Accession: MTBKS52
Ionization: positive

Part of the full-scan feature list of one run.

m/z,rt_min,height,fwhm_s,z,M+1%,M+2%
796.612,0.79,1.7e2,3,-,-,-
968.499,0.79,1.6e2,2,-,-,-
1216.403,0.79,9.9e1,2,-,-,-
290.843,0.79,2.7e3,3,-,-,-
206.878,0.79,1.7e3,4,-,-,-
542.728,0.79,1.4e3,4,-,-,-
458.767,0.79,1.1e3,4,-,-,-
122.921,0.79,1.0e3,4,-,-,-
292.846,0.79,9.8e2,3,-,-,-
544.726,0.79,7.6e2,4,-,-,-
208.884,0.79,6.1e2,3,-,-,-
460.768,0.79,5.3e2,4,-,-,-
632.650,0.79,3.5e2,2,-,-,-
716.609,0.79,3.0e2,3,-,-,-
380.770,0.79,2.8e2,3,-,-,-
124.924,0.79,2.4e2,3,-,-,-
710.650,0.79,2.4e2,3,-,-,-
546.728,0.79,2.0e2,3,-,-,-
291.853,0.79,1.4e2,3,-,-,-
294.845,0.79,1.3e2,3,-,-,-
784.584,0.80,1.1e2,3,-,-,-
208.972,0.81,4.4e2,2,-,-,-
112.897,0.81,3.7e2,2,-,-,-
175.119,0.82,1.7e2,2,-,-,-
185.033,0.83,3.9e2,4,-,-,-
204.872,0.83,1.8e2,3,-,-,-
171.019,0.83,1.5e2,2,-,-,-
184.073,0.84,1.2e2,4,-,-,-
186.017,0.85,1.6e2,4,-,-,-
148.056,0.85,6.9e2,3,-,-,-
130.046,0.85,5.2e2,3,-,-,-
102.055,0.85,1.6e2,3,-,-,-
147.075,0.86,3.5e2,4,-,-,-
215.020,0.86,1.1e2,3,-,-,-
219.028,0.89,1.5e2,5,-,-,-
455.112,0.90,3.3e2,2,-,-,-
249.038,0.90,8.7e1,4,-,-,-
263.014,0.91,8.4e2,9,1,12,12
293.063,0.91,6.2e2,2,-,-,-
427.091,0.92,9.6e1,2,-,-,-
365.105,0.93,3.1e2,7,-,-,-
489.193,0.93,1.4e2,4,-,-,-
543.130,0.94,1.2e3,3,1,21,13
325.111,0.94,6.4e2,3,-,-,-
276.119,0.94,5.7e2,3,-,-,-
335.065,0.94,4.4e2,3,-,-,-
127.037,0.94,3.9e2,4,-,-,-
343.125,0.94,2.9e2,3,-,-,-
145.050,0.94,2.3e2,3,-,-,-
289.092,0.94,1.5e2,3,-,-,-
123.056,0.94,1.4e2,2,-,-,-
163.060,0.94,1.2e2,3,-,-,-
523.185,0.94,1.0e2,2,-,-,-
271.083,0.94,8.1e1,2,-,-,-
707.209,0.94,8.0e1,4,-,-,-
1065.305,0.95,2.1e2,4,1,37,20
484.118,0.95,1.2e2,2,1,20,-
712.194,0.95,8.5e1,3,-,-,-
381.058,0.96,3.3e3,4,-,-,-
348.071,0.96,6.0e2,3,1,21,-
723.195,0.96,4.7e2,4,-,-,-
738.153,0.96,1.3e2,5,1,51,15
576.100,0.96,8.6e1,3,-,-,-
382.079,0.96,9.2e2,7,-,-,-
383.080,0.96,6.9e2,7,1,17,-
130.051,0.96,9.9e1,13,-,-,-
476.161,0.96,8.6e1,5,-,-,-
797.126,0.97,1.1e2,3,-,-,-
859.126,0.98,1.1e2,3,1,36,28
118.087,0.99,1.4e2,4,-,-,-
460.201,0.99,1.3e2,4,-,-,-
517.004,1.00,1.2e2,6,-,-,-
277.030,1.01,1.3e2,4,-,-,-
277.033,1.05,1.3e2,10,-,-,-
277.969,1.12,7.9e1,6,-,-,-
276.118,1.19,1.0e2,5,-,-,-
242.989,1.20,1.1e2,7,-,-,-
118.086,1.30,1.5e2,4,-,-,-
277.033,1.31,1.8e2,4,-,-,-
348.066,1.32,1.0e3,3,1,18,-
130.086,1.32,8.4e1,3,-,-,-
161.092,1.33,9.8e1,3,-,-,-
133.032,1.44,1.1e2,6,-,-,-
150.058,1.45,1.7e2,6,-,-,-
242.989,1.50,2.0e2,7,-,-,-
143.035,1.51,8.0e1,6,-,-,-
169.012,1.51,2.4e2,6,-,-,-
242.992,1.51,2.0e2,7,-,-,-
113.023,1.51,9.1e1,5,-,-,-
222.061,1.51,8.2e1,5,-,-,-
393.984,1.54,2.9e2,5,1,16,-
437.974,1.54,2.3e2,5,-,-,-
438.983,1.54,1.8e2,5,-,-,-
129.017,1.55,2.5e2,6,-,-,-
139.002,1.55,2.1e2,6,-,-,-
157.014,1.56,8.5e1,6,-,-,-
337.091,1.62,1.5e2,6,-,-,-
165.052,1.79,4.1e2,4,-,-,-
123.043,1.79,4.0e2,4,-,-,-
643.169,1.81,3.8e2,3,1,21,-
322.585,1.81,1.9e2,6,2,39,-
514.125,1.81,1.1e2,3,-,-,-
130.050,1.82,1.1e2,4,1,6,-
322.084,1.83,3.4e2,4,2,41,-
330.061,1.83,2.0e2,3,-,-,-
332.134,1.83,1.8e2,3,-,-,-
113.034,1.84,1.1e2,3,-,-,-
136.075,1.88,2.7e2,4,-,-,-
147.044,1.88,9.9e1,4,-,-,-
165.051,1.89,4.7e2,4,-,-,-
613.156,1.89,3.5e2,3,1,20,-
307.079,1.89,3.5e2,4,2,32,-
484.120,1.89,1.2e2,4,-,-,-
183.087,1.89,9.3e1,3,-,-,-
408.000,1.89,1.7e2,3,-,-,-
289.974,1.89,1.2e2,3,-,-,-
101.023,1.90,2.4e2,4,-,-,-
132.100,1.97,3.7e2,3,-,-,-
348.070,1.97,3.2e2,3,-,-,-
136.061,1.99,3.5e2,3,-,-,-
269.109,2.00,3.2e2,4,1,17,-
284.100,2.05,1.2e2,5,-,-,-
152.058,2.06,1.5e2,3,-,-,-
229.154,2.17,1.1e2,4,-,-,-
166.078,2.55,7.5e2,3,-,-,-
121.085,2.55,1.1e2,3,-,-,-
120.076,2.56,6.0e2,2,-,-,-
384.119,2.66,1.5e2,4,-,-,-
220.116,2.71,3.7e2,2,-,-,-
219.135,2.73,1.5e2,2,-,-,-
219.050,2.80,1.1e2,4,-,-,-
219.051,2.86,1.3e2,4,-,-,-
203.138,2.86,8.4e1,2,-,-,-
474.172,2.93,3.6e2,3,1,31,-
501.125,3.07,1.9e2,3,1,32,-
235.145,3.10,1.3e2,3,-,-,-
448.194,3.15,4.1e2,3,-,-,-
188.065,3.20,6.4e2,2,1,15,-
205.096,3.20,3.4e2,2,-,-,-
307.170,3.24,9.7e1,4,-,-,-
158.959,3.26,8.3e1,5,-,-,-
561.242,3.26,1.5e2,3,1,24,-
231.172,3.37,1.0e2,3,-,-,-
611.159,3.52,8.3e1,4,-,-,-
347.132,3.56,7.9e1,3,-,-,-
581.142,3.60,4.4e3,4,1,37,-
580.140,3.62,1.4e2,3,-,-,-
158.962,3.70,9.6e1,100,-,-,-
408.179,3.77,9.3e1,4,-,-,-
158.964,3.78,8.4e1,5,-,-,-
595.161,3.79,2.1e2,4,-,-,-
582.151,3.81,1.7e3,7,-,-,-
603.131,3.81,9.7e1,6,-,-,-
579.128,3.82,8.2e1,7,-,-,-
581.137,3.86,5.4e3,6,-,-,-
583.154,3.86,4.8e2,6,-,-,-
580.137,3.86,1.5e2,5,-,-,-
1162.296,3.86,9.4e1,3,-,-,-
634.062,3.86,8.6e1,3,1,65,-
613.137,3.87,1.6e2,7,1,28,-
563.137,3.87,1.5e2,6,1,36,-
566.155,3.90,1.7e3,3,1,25,6
233.086,3.91,9.6e1,4,-,-,-
612.162,3.93,2.7e3,4,1,27,-
449.105,3.93,2.3e2,3,-,-,-
665.077,3.93,1.4e2,4,-,-,-
610.150,3.94,2.3e2,3,-,-,-
643.147,3.94,1.6e2,3,-,-,-
664.071,3.94,1.6e2,4,-,-,-
609.150,3.94,1.1e2,5,-,-,-
515.136,3.95,1.1e2,3,-,-,-
422.160,3.98,8.2e1,3,-,-,-
581.154,4.00,1.3e2,5,-,-,-
595.165,4.01,3.0e2,3,-,-,-
581.143,4.01,1.2e2,5,-,-,-
337.056,4.03,1.4e2,5,-,-,-
209.154,4.03,9.3e1,3,-,-,-
565.147,4.06,3.5e3,4,1,39,10
547.143,4.07,1.2e2,3,-,-,-
437.989,4.08,1.4e2,3,-,-,-
727.206,4.08,1.3e2,3,-,-,-
340.070,4.09,8.6e2,4,-,-,-
730.044,4.09,2.4e2,3,1,55,-
677.133,4.09,1.2e2,2,-,-,-
1068.104,4.09,1.1e2,2,1,96,-
434.018,4.09,1.0e2,5,-,-,-
1406.175,4.09,8.4e1,2,-,-,-
341.081,4.10,1.7e2,4,-,-,-
449.099,4.13,1.9e3,2,-,-,-
450.110,4.13,4.8e2,3,1,24,-
451.120,4.13,1.5e2,6,-,-,-
448.096,4.13,1.1e2,3,-,-,-
773.197,4.15,8.5e1,3,-,-,-
618.063,4.16,8.6e1,3,-,-,-
566.154,4.17,2.3e3,4,1,23,-
587.132,4.17,1.5e2,5,-,-,-
1129.297,4.17,1.0e2,2,-,-,-
547.142,4.18,2.5e2,4,1,31,-
158.961,4.24,1.0e2,38,-,-,-
236.181,4.25,3.9e2,5,-,-,-
596.166,4.30,3.1e3,3,1,25,6
433.112,4.30,3.8e2,3,-,-,-
648.077,4.30,2.0e2,4,-,-,-
649.081,4.30,1.5e2,3,1,33,34
617.145,4.30,1.5e2,4,-,-,-
1243.236,4.30,1.1e2,3,-,-,-
480.221,4.34,4.5e2,3,1,28,-
565.151,4.39,1.9e2,3,1,32,-
757.194,4.40,5.5e3,3,1,33,9
179.070,4.40,8.4e1,3,-,-,-
787.206,4.42,4.7e3,3,1,34,10
626.178,4.42,2.9e3,3,1,25,-
482.237,4.42,4.0e2,3,1,26,-
647.155,4.42,1.2e2,4,1,38,-
679.096,4.42,1.1e2,4,-,-,-
463.124,4.44,1.7e2,3,1,25,-
480.222,4.46,4.1e2,3,1,24,-
683.140,4.53,5.2e2,3,1,32,-
595.166,4.53,2.1e2,9,-,-,-
433.112,4.57,4.2e2,4,1,22,-
757.191,4.58,1.4e2,4,-,-,-
787.207,4.60,1.0e2,3,1,42,-
347.167,4.63,1.4e2,3,-,-,-
339.069,4.65,4.2e2,4,-,-,-
503.189,4.66,4.3e2,3,1,33,-
323.127,4.66,1.1e2,3,-,-,-
757.194,4.67,3.2e2,3,-,-,-
311.126,4.67,1.2e2,4,-,-,-
538.226,4.67,1.1e2,4,-,-,-
787.212,4.68,1.1e2,3,-,-,-
593.143,4.68,8.9e1,4,-,-,-
147.045,4.69,8.6e1,3,-,-,-
463.121,4.72,3.8e2,3,-,-,-
464.130,4.72,1.0e2,3,-,-,-
449.107,4.74,3.6e2,3,1,27,-
339.074,4.75,2.1e2,4,-,-,-
479.120,4.76,1.2e2,4,-,-,-
321.059,4.78,2.1e2,3,1,18,-
801.218,4.85,6.7e3,3,1,35,10
741.201,4.86,3.9e3,3,1,36,10
772.213,4.88,3.3e3,4,1,26,7
493.132,4.88,7.6e2,4,1,27,-
825.132,4.88,9.4e1,5,1,43,34
331.080,4.89,6.3e2,4,1,23,-
793.192,4.89,1.3e2,4,-,-,-
824.135,4.89,1.1e2,2,-,-,-
655.184,4.91,4.0e2,3,1,31,-
385.128,4.91,1.0e2,4,1,25,-
347.075,4.92,1.2e2,3,-,-,-
515.153,4.96,2.5e2,3,-,-,-
671.183,5.00,8.8e1,4,-,-,-
158.962,5.01,1.2e2,34,-,-,-
639.189,5.04,1.3e3,4,1,32,10
609.185,5.07,1.0e2,3,-,-,-
509.128,5.09,8.2e1,3,1,21,-
577.152,5.10,4.9e2,4,1,30,-
347.076,5.10,8.3e1,3,-,-,-
447.184,5.12,9.5e1,2,-,-,-
625.174,5.12,3.6e2,3,1,32,10
741.200,5.13,4.9e2,3,1,42,-
317.029,5.13,1.3e2,4,-,-,-
801.215,5.15,1.3e2,4,-,-,-
771.209,5.18,4.3e2,4,1,43,-
353.085,5.24,3.8e2,7,1,21,-
859.188,5.27,1.6e2,4,-,-,-
1038.166,5.29,1.0e2,4,1,101,41
494.129,5.30,1.5e3,4,-,-,-
985.257,5.30,1.2e3,3,1,49,16
495.140,5.30,3.8e2,4,-,-,-
492.127,5.30,1.2e2,3,-,-,-
331.081,5.30,9.4e1,5,-,-,-
214.181,5.32,1.2e2,4,-,-,-
463.122,5.33,3.7e2,4,1,25,-
831.230,5.51,3.7e2,3,-,-,-
493.131,5.52,5.9e2,4,1,28,-
719.215,5.53,8.5e2,4,1,40,12
689.204,5.54,6.2e2,4,1,36,-
515.152,5.54,2.9e2,3,1,37,-
754.251,5.54,1.5e2,3,1,42,-
659.193,5.64,8.8e1,4,-,-,-
719.221,5.65,9.6e1,4,1,44,-
801.220,5.67,2.7e2,4,1,44,-
567.172,5.70,8.8e1,4,-,-,-
689.205,5.72,6.4e2,4,1,33,10
411.037,5.79,1.6e2,4,1,23,9
579.131,5.81,1.1e2,5,-,-,-
557.164,5.83,2.7e2,4,1,33,-
1461.796,5.98,9.8e1,4,-,-,-
699.188,6.05,1.1e2,4,1,42,-
689.203,6.14,1.5e2,6,1,33,-
128.952,6.16,8.3e1,72,-,-,-
430.128,6.31,7.9e1,6,1,44,19
761.224,6.39,1.6e3,5,1,38,12
557.161,6.39,7.4e2,5,1,31,9
801.216,6.39,3.7e2,6,1,42,-
796.261,6.40,4.2e2,5,1,45,15
873.174,6.40,1.3e2,5,1,50,18
331.079,7.06,4.8e2,6,1,23,-
275.197,7.15,4.9e2,4,1,23,-
351.211,7.15,4.8e2,4,-,-,-
293.210,7.15,3.2e2,6,1,21,-
710.365,7.15,1.8e2,5,1,65,-
195.137,7.15,1.7e2,5,1,14,-
364.133,7.15,1.7e2,7,1,25,-
527.153,7.29,1.1e2,7,1,46,-
158.961,7.33,1.6e2,158,-,-,-
266.061,7.56,1.1e2,7,-,-,-
717.401,7.56,9.6e1,5,-,-,-
353.228,7.57,5.8e2,7,1,23,-
295.226,7.57,3.9e2,6,1,22,-
277.216,7.57,2.7e2,6,-,-,-
714.398,7.57,2.6e2,5,1,72,-
195.137,7.57,2.4e2,8,1,18,-
307.084,7.57,9.7e1,8,-,-,-
598.316,7.65,1.9e2,4,1,55,-
197.154,7.66,1.3e2,7,-,-,-
179.140,7.67,4.4e2,9,-,-,-
161.131,7.67,3.4e2,8,-,-,-
238.065,7.67,1.2e2,8,1,18,-
180.147,7.67,8.8e1,7,-,-,-
482.230,7.68,2.3e2,6,1,47,-
269.083,7.68,1.1e2,9,-,-,-
237.146,7.68,8.5e1,7,-,-,-
279.092,7.69,1.1e2,9,-,-,-
549.303,7.91,3.0e2,9,1,39,-
567.311,7.91,1.4e2,4,1,33,-
607.308,7.91,8.5e1,10,1,39,-
638.235,7.92,9.9e1,7,-,-,-
301.250,7.92,8.3e1,11,-,-,-
567.317,7.93,1.3e2,9,1,37,-
158.961,8.12,1.6e2,157,-,-,-
387.178,9.05,5.7e2,15,1,29,-
409.161,9.05,2.4e2,15,1,30,5
432.235,9.05,1.3e2,15,-,-,-
432.241,9.06,1.3e2,7,-,-,-
418.222,9.09,2.1e2,17,-,-,-
337.236,10.19,1.2e2,14,-,-,-
381.259,10.31,9.5e1,13,-,-,-
476.278,10.35,9.3e1,4,-,-,-
353.269,10.47,1.1e2,19,-,-,-
699.355,10.47,1.1e2,20,1,39,15
476.275,10.57,2.2e2,9,1,27,-
518.320,10.62,7.6e2,11,1,29,-
277.215,11.03,1.8e2,19,1,23,-
527.234,11.09,8.7e1,11,-,-,-
333.242,11.26,2.2e2,22,-,-,-
579.283,11.26,7.9e1,9,-,-,-
478.290,11.37,4.8e2,19,1,28,-
158.961,11.37,7.9e1,45,1,18,-
520.334,11.41,1.4e3,19,1,27,-
521.340,11.41,4.2e2,18,-,-,-
522.307,11.42,1.7e2,17,-,-,-
333.243,11.45,1.2e2,17,-,-,-
487.242,11.48,2.0e2,21,-,-,-
335.257,11.48,1.5e2,20,-,-,-
353.267,11.51,1.2e2,9,-,-,-
537.302,11.51,1.1e2,6,-,-,-
579.276,11.52,9.4e1,11,-,-,-
579.283,11.53,1.0e2,11,-,-,-
527.237,11.54,9.3e1,17,-,-,-
469.233,11.56,9.9e1,22,-,-,-
487.248,11.59,1.7e2,8,1,33,-
527.242,11.60,8.3e1,4,-,-,-
537.294,11.69,9.1e1,7,-,-,-
279.231,11.72,8.6e1,12,-,-,-
357.261,12.01,1.8e2,10,-,-,-
313.235,12.02,9.9e1,9,-,-,-
335.270,12.03,1.2e2,12,-,-,-
401.286,12.06,1.8e2,17,-,-,-
445.312,12.06,1.0e2,18,-,-,-
496.338,12.11,2.9e2,18,-,-,-
313.231,12.14,9.7e1,8,-,-,-
497.342,12.15,9.7e1,12,-,-,-
357.262,12.16,1.6e2,5,-,-,-
357.258,12.17,1.7e2,7,-,-,-
522.349,12.27,8.0e1,5,1,35,-
497.338,12.29,8.3e1,4,1,23,-
497.344,12.30,8.4e1,6,1,23,-
522.353,12.47,1.0e2,29,-,-,-
337.274,13.08,8.4e1,5,-,-,-
337.271,13.22,8.9e1,9,-,-,-
465.258,13.70,9.5e1,24,-,-,-
311.256,13.71,2.4e2,21,-,-,-
505.250,13.85,1.5e2,30,-,-,-
311.257,13.94,2.3e2,10,-,-,-
143.959,14.21,8.6e1,53,-,-,-
465.256,14.65,1.6e2,7,-,-,-
505.252,14.66,1.7e2,12,1,28,-
447.247,14.71,1.9e2,21,1,24,-
465.259,14.79,1.7e2,32,-,-,-
447.249,14.87,1.5e2,19,-,-,-
465.263,14.97,1.3e2,4,-,-,-
141.981,15.09,1.1e2,6,-,-,-
140.994,15.15,9.5e1,21,-,-,-
184.985,15.16,1.4e2,47,-,-,-
143.960,15.16,1.3e2,52,-,-,-
139.988,15.17,1.9e2,52,-,-,-
113.016,15.17,1.0e2,35,-,-,-
506.253,15.18,8.4e1,10,-,-,-
111.015,15.20,8.2e2,61,-,-,-
